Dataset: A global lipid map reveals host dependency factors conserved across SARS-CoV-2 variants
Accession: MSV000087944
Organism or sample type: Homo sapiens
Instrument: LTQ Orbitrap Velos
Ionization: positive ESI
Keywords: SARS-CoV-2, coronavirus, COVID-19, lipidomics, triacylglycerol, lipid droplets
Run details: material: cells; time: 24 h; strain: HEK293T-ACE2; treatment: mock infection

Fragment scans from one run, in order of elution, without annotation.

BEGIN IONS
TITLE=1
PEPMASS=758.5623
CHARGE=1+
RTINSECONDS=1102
184.0141 100
185.0193 24
186.0569 8
740.6293 7
739.6087 5
699.5973 4
670.6484 1
741.7665 1
END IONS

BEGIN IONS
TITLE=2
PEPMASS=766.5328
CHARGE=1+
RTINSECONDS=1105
184.0743 100
146.9825 41
583.4725 38
561.4902 17
707.4656 11
625.5125 6
766.5428 4
340.2947 3
339.2904 2
341.2982 2
95.0858 1
439.2247 1
125.0002 1
121.1019 1
453.2388 1
END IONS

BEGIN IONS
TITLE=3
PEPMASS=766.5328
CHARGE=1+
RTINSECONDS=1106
625.5381 100
707.5049 61
624.6675 23
583.5042 13
184.0307 11
623.5339 9
706.8885 8
749.4900 3
748.7059 2
340.2980 1
END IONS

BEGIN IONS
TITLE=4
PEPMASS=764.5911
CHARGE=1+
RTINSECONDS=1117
184.0742 100
104.1075 24
623.5063 20
262.2543 16
339.2908 11
746.5481 4
95.0860 3
337.2764 3
93.0698 2
121.1013 2
109.1010 2
107.0856 2
133.1010 2
91.0539 2
131.0855 2
119.0856 2
265.2531 2
97.1011 2
105.0700 1
280.2635 1
117.0698 1
258.1099 1
250.2536 1
159.1161 1
145.1012 1
201.1632 1
579.5330 1
184.0954 1
END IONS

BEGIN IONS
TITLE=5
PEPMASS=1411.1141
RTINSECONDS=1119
890.6448 100
889.6244 100
704.6497 76
707.5269 75
706.5605 66
703.5370 56
708.6332 36
891.6516 36
705.6143 34
721.6793 10
720.6044 10
888.4510 6
718.7000 5
722.6531 5
887.4114 5
1351.9218 4
872.8635 3
1350.2976 2
790.0619 2
810.4506 2
792.6068 2
830.3391 2
685.5378 2
831.8313 1
832.6005 1
END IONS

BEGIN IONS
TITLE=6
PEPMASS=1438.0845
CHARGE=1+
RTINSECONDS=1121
732.5204 100
706.5723 76
916.6411 20
915.5396 18
705.8615 17
917.6337 14
733.5563 14
734.5546 13
746.6168 11
720.5574 11
704.6640 10
703.6716 6
1379.1178 4
889.7412 3
918.6708 3
1378.3521 2
889.0382 2
745.9843 2
735.6116 2
707.6075 1
702.9364 1
719.7022 1
730.6031 1
791.6305 1
END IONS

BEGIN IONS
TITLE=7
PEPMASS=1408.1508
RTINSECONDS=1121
704.6046 100
703.6240 77
887.6536 72
886.7267 56
705.6434 28
888.6147 24
885.9187 12
702.6940 8
718.5566 4
685.6636 4
686.6384 4
717.5157 2
367.1791 2
719.5032 1
869.7924 1
827.5968 1
716.5604 1
END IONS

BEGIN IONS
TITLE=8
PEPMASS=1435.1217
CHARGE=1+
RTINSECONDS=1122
732.5283 100
915.6378 98
703.5167 73
914.9436 24
746.5111 11
914.0779 3
717.6068 3
685.6693 2
1375.9823 2
856.5549 2
886.6101 2
835.7325 1
913.4265 1
END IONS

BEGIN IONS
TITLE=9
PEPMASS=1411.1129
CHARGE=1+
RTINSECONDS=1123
706.5172 100
707.5666 35
720.5351 13
890.6168 8
891.6334 8
889.6693 7
892.5732 7
708.5916 6
721.5619 6
704.7521 6
1353.8563 2
703.8176 2
709.5687 2
1352.7725 2
888.8195 1
END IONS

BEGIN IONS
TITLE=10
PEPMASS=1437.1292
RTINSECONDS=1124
916.6495 100
915.8208 81
732.5688 79
733.5696 79
704.5562 60
703.5294 54
915.0729 35
917.5889 24
734.5656 13
705.6052 11
747.5687 10
746.5718 9
685.6174 3
717.5900 3
836.7159 3
718.5272 3
731.2925 2
886.5757 2
857.4023 2
887.7014 2
835.5178 1
686.5575 1
1377.1614 1
END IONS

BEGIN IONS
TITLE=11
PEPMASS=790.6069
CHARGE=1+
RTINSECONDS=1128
184.0912 100
649.6433 53
605.7315 11
524.3030 7
610.5022 6
628.6064 6
772.7733 6
603.6405 4
591.5228 3
579.6337 3
506.4610 3
604.7089 3
732.5623 2
669.3755 2
736.5760 2
648.6514 2
718.6351 2
609.8431 1
262.3301 1
668.2121 1
612.9454 1
309.2970 1
686.1109 1
728.6429 1
598.7393 1
366.3479 1
END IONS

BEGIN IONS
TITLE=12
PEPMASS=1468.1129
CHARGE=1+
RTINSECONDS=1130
184.0740 100
185.0775 21
186.0783 10
125.0002 5
734.5624 2
98.9845 2
198.0898 2
733.5593 2
735.5649 1
187.0818 1
104.1073 1
END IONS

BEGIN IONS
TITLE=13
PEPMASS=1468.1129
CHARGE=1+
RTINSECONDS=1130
734.6031 100
733.6421 94
735.5720 45
732.6530 44
747.6224 15
748.6249 15
749.6000 7
917.6322 7
746.5850 6
1408.0370 6
736.6351 5
916.6760 5
918.6857 4
915.7203 2
1407.1946 2
818.6758 2
819.6871 1
1409.1003 1
731.4120 1
END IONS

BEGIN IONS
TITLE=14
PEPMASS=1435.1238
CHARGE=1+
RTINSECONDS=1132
915.5337 100
732.5124 97
703.5933 55
702.6426 18
914.5215 14
746.5193 12
733.4759 8
916.2284 3
886.7212 2
717.6099 2
685.4387 2
716.6760 2
1376.1824 1
835.6990 1
END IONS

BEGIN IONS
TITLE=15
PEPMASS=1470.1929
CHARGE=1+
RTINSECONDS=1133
915.6432 100
732.5686 96
738.6671 68
914.9075 23
735.6020 22
734.6033 22
733.6102 16
736.6017 14
737.6826 13
746.5435 12
752.6701 3
749.6688 3
720.7947 3
748.6929 3
916.5651 3
1411.1085 2
1410.1232 2
750.6986 2
913.8562 2
835.5519 2
731.2620 2
921.7098 2
747.6858 2
856.7081 1
918.6832 1
920.6143 1
917.6478 1
1103.6174 1
END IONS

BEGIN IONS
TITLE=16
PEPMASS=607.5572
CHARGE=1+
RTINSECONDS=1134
266.1813 100
265.1859 86
267.2284 80
268.2054 41
533.5557 26
323.3177 25
248.3135 24
247.2729 24
269.3332 23
322.2623 18
321.2432 15
137.0679 15
135.1319 13
149.1557 11
551.5327 10
250.2451 10
152.2002 8
150.0885 8
324.3498 8
180.1172 7
532.6568 7
151.1257 7
163.0863 7
136.1463 7
240.2327 6
164.0802 6
153.0939 5
304.2380 5
251.2936 5
138.0739 4
305.3564 4
167.1021 4
178.1826 3
168.0479 3
238.1342 3
325.8813 3
END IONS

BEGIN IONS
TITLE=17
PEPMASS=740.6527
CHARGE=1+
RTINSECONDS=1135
184.0621 100
185.0540 21
721.7139 10
186.0370 8
722.7241 8
599.5809 7
END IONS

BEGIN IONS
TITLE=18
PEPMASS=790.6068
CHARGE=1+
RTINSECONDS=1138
649.4721 100
184.0925 46
605.6334 40
772.6609 8
610.5052 5
650.1118 5
591.5071 4
524.2919 4
754.6942 3
773.9786 2
730.7881 2
731.6036 2
363.4034 2
758.9456 2
692.8979 2
628.4948 2
732.6302 1
609.4154 1
337.3134 1
309.3068 1
604.4638 1
643.7357 1
END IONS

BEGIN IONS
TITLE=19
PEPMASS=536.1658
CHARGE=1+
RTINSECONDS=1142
299.0630 100
281.0523 62
415.0385 52
149.0455 47
344.9780 19
359.0301 17
167.0561 14
223.0646 11
341.0193 10
221.0853 10
326.9672 6
239.0961 6
147.0663 6
503.1097 4
225.0440 3
355.0717 3
91.0577 2
297.0843 2
END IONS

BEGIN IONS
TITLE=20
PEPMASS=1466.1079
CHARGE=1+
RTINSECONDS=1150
733.5800 100
732.6142 97
734.5417 16
747.5879 15
746.5906 14
916.5870 7
915.6764 4
1406.0774 3
748.5721 2
915.0498 2
818.6981 1
1407.0316 1
917.6486 1
731.1604 1
817.6228 1
END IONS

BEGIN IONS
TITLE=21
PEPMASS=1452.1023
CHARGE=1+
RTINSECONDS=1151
732.5126 100
720.5719 96
746.6993 14
734.6044 11
915.5441 7
719.4209 4
1393.0542 4
903.6592 4
733.6373 3
902.9865 2
721.4985 2
745.9603 2
1392.1882 1
844.6238 1
END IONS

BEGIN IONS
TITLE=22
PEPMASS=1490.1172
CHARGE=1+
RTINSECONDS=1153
758.6240 100
732.5288 99
772.5993 11
746.7267 11
757.9220 11
915.4583 9
941.5657 6
1431.1421 3
1430.3450 2
746.0793 2
END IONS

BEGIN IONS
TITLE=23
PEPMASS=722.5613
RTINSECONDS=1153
184.0521 100
364.2851 30
185.0385 22
359.2603 9
186.0662 5
704.5386 4
END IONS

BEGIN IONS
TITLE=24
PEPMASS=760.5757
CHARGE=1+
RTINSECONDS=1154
184.0742 100
185.0778 24
186.0786 10
184.0944 1
125.0004 1
184.1035 1
END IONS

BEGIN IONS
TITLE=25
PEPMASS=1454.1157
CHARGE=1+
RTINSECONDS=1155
733.5811 100
720.5741 96
721.6003 91
732.5474 90
734.5988 28
722.6102 16
735.5891 15
747.6047 15
746.6519 9
1393.8804 9
916.5919 7
904.6401 6
915.6842 6
903.6213 4
1395.0349 4
736.5706 3
818.7017 2
746.0505 2
748.5901 2
917.6812 1
817.6862 1
905.6783 1
915.0426 1
END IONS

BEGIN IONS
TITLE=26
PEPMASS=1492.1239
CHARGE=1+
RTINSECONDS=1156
759.5773 100
732.5457 94
758.5844 94
733.5570 89
760.6002 19
734.5353 17
747.5952 16
772.5557 15
773.6115 15
746.6344 11
942.6265 7
1432.2291 6
915.6046 6
916.6328 5
941.6228 5
1431.5088 4
774.6855 3
1433.1587 3
748.6108 3
917.7144 2
844.7332 2
745.9857 1
883.6346 1
856.6444 1
END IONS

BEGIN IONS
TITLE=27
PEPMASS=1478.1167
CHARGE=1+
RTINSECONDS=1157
758.5511 100
720.5654 81
732.5614 31
746.6552 30
759.5972 26
721.5864 21
734.5988 12
772.6353 11
747.5718 11
733.5912 10
1418.9514 6
941.6438 5
746.0389 5
903.6809 5
760.6302 4
773.6138 4
1420.0410 4
735.6287 3
904.6525 2
929.8147 2
942.6123 1
915.7051 1
761.6146 1
844.6332 1
731.3016 1
END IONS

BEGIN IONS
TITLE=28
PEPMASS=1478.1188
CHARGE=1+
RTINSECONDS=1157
758.5168 100
720.5154 92
746.5320 43
732.4808 34
772.5370 16
734.6281 11
1418.8105 8
941.5616 7
760.5861 5
903.5345 5
759.1983 3
915.5367 3
721.1910 2
757.0500 2
719.0137 2
733.7587 2
929.7389 1
1112.1090 1
END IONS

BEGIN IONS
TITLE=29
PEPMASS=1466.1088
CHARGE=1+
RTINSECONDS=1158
733.5886 100
732.5626 99
734.5698 19
746.6183 15
747.5983 13
916.6587 6
915.7723 4
1406.1094 3
720.5981 3
748.5866 2
745.8767 2
915.1228 2
917.5668 2
1407.1400 2
817.6000 2
1405.1149 1
END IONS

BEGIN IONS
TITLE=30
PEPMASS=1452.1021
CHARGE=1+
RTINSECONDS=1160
720.5776 100
732.5782 99
746.5967 14
734.5582 13
903.6188 7
915.6930 6
1393.0238 5
817.7229 2
730.5255 2
844.8159 1
760.9331 1
1391.7859 1
733.2616 1
856.7805 1
END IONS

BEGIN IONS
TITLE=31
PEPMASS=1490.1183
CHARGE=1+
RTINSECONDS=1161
758.5603 100
732.5947 77
772.5393 14
746.6002 13
731.9169 12
757.4357 6
1431.0371 5
915.4894 5
941.7369 4
730.7597 3
1430.4138 2
745.9486 2
759.6195 2
END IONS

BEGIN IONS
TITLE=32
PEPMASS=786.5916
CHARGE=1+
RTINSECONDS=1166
184.0196 100
185.0341 35
186.0052 14
505.4126 2
768.8781 1
503.4428 1
END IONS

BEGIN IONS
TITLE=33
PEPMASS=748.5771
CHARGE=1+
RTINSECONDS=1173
184.0444 100
185.0247 21
390.2516 11
186.0353 4
730.6614 3
623.5179 3
359.2426 3
624.5590 2
388.2946 1
511.4549 1
END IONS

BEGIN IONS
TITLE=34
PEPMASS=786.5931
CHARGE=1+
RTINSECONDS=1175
183.9967 100
185.0075 29
186.0106 11
END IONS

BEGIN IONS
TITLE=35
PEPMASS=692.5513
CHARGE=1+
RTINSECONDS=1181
184.0742 100
185.0777 24
186.0786 10
692.5571 3
184.1033 2
184.0984 1
125.0002 1
END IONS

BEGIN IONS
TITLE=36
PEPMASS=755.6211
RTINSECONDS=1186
184.0741 100
185.0776 24
186.0784 10
755.6224 3
125.0002 1
END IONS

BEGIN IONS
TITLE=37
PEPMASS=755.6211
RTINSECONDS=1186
184.0196 100
185.0216 25
186.0234 12
696.5147 2
483.3318 1
END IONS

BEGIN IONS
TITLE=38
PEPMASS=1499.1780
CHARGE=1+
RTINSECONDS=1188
746.5648 100
753.6696 94
752.7991 19
760.5366 16
767.6498 12
929.4911 7
1440.0757 6
936.7151 5
747.5911 4
766.7291 2
745.1082 2
754.7644 2
1439.0878 2
935.8278 1
END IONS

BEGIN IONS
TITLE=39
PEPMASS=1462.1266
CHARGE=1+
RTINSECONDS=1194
716.5402 100
746.5536 98
760.6143 12
730.6176 11
929.5728 9
899.4508 6
1402.9120 5
759.9756 2
745.2659 2
714.7908 1
747.6204 1
729.9895 1
801.7828 1
END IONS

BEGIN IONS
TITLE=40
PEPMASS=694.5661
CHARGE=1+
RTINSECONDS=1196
184.0743 100
185.0779 28
186.0787 11
END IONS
